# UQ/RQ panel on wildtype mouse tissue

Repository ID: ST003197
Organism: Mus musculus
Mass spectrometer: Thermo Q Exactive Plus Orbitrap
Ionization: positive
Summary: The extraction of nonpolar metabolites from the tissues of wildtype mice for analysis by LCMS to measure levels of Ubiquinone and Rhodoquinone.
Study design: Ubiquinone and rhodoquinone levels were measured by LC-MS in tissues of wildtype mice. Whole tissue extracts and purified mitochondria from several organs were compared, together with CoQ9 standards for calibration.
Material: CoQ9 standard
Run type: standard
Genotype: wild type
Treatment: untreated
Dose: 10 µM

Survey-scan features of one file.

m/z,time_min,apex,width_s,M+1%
625.4,0.45,8.8e3,3,-
614.5,0.45,7.2e3,1,-
642.5,0.45,1.1e4,1,65
605.5,0.45,9.6e3,1,-
600.5,0.45,7.7e3,2,-
603.5,0.46,1.3e4,1,-
814.6,0.46,1.3e4,5,-
611.2,0.46,7.9e3,4,-
628.5,0.46,2.5e4,8,-
836.5,0.46,1.5e4,8,-
644.5,0.46,1.1e4,3,-
629.6,0.46,2.0e4,8,-
605.6,0.46,1.0e4,3,39
678.5,0.47,1.8e4,6,43
790.6,0.47,1.2e4,9,-
658.5,0.47,7.5e3,3,-
815.7,0.47,2.9e4,5,64
812.5,0.47,2.8e4,5,58
672.5,0.47,1.4e4,2,-
619.4,0.47,1.1e4,1,-
686.2,0.47,1.0e4,4,-
732.6,0.47,8.3e3,4,-
730.6,0.47,8.2e3,2,-
806.6,0.47,7.6e3,5,-
758.6,0.47,1.8e4,10,57
600.5,0.47,1.0e4,2,-
614.5,0.47,9.2e3,1,-
635.5,0.47,8.7e3,3,-
616.5,0.47,8.2e3,2,42
677.5,0.47,7.4e3,3,-
723.5,0.47,7.4e3,3,-
696.4,0.47,1.8e4,1,42
787.6,0.47,1.4e4,5,-
603.5,0.47,1.4e4,2,-
701.4,0.47,1.4e4,4,-
688.5,0.47,9.3e3,2,-
681.5,0.47,7.7e3,5,-
652.4,0.48,2.0e4,2,53
724.5,0.48,1.3e4,2,51
740.5,0.48,1.1e4,1,-
604.4,0.48,1.0e4,2,-
626.4,0.48,1.0e4,1,-
619.4,0.48,9.1e3,1,-
768.5,0.48,7.4e3,1,-
612.2,0.48,7.3e3,5,45
709.5,0.48,1.1e4,4,-
622.4,0.48,1.1e4,1,34
782.5,0.48,1.0e4,4,-
702.4,0.48,7.5e3,4,-
636.4,0.48,1.8e4,2,42
796.5,0.48,1.3e4,2,46
909.5,0.48,9.2e3,9,-
614.5,0.48,8.2e3,2,-
680.5,0.49,1.9e4,6,-
738.5,0.49,1.7e4,2,32
840.5,0.49,9.6e3,2,-
601.5,0.49,8.9e3,3,35
854.6,0.49,7.7e3,3,-
633.4,0.49,9.6e3,1,-
606.4,0.49,2.7e4,2,37
650.4,0.49,2.3e4,2,45
752.5,0.49,2.0e4,2,41
694.5,0.49,1.9e4,2,42
603.5,0.49,1.4e4,1,46
766.5,0.50,1.6e4,5,47
644.5,0.50,9.6e3,4,-
620.4,0.50,2.6e4,5,39
810.6,0.50,1.3e4,5,-
824.5,0.50,7.5e3,2,-
722.5,0.51,1.6e4,6,-
780.5,0.51,7.4e3,1,-
787.6,0.52,9.4e3,1,-
603.5,0.52,7.2e3,1,-
760.6,0.53,2.6e4,5,-
787.6,0.53,9.2e3,2,-
815.7,0.54,2.2e4,3,-
664.1,0.54,1.4e4,5,38
701.4,0.54,9.6e3,3,-
613.2,0.56,9.4e3,1,38
613.2,0.57,1.1e4,2,-
706.5,0.57,8.1e3,3,-
604.4,0.59,8.5e3,3,-
662.4,0.59,8.0e3,4,-
692.5,0.60,7.3e3,4,-
616.5,0.63,1.8e4,1,-
648.5,0.65,1.5e4,1,-
684.2,0.65,1.3e4,3,-
621.4,0.66,1.8e4,3,-
806.6,0.67,7.4e3,16,46
815.7,0.68,1.9e4,15,-
679.5,0.69,1.7e4,3,-
686.2,0.70,8.6e3,7,-
614.4,0.70,9.2e3,1,41
817.5,0.71,1.1e4,2,58
685.4,0.71,8.7e3,2,43
625.4,0.71,7.4e3,4,-
737.5,0.72,1.7e4,2,45
909.5,0.72,1.5e4,3,62
833.4,0.72,1.1e4,3,24
814.6,0.73,8.7e3,4,-
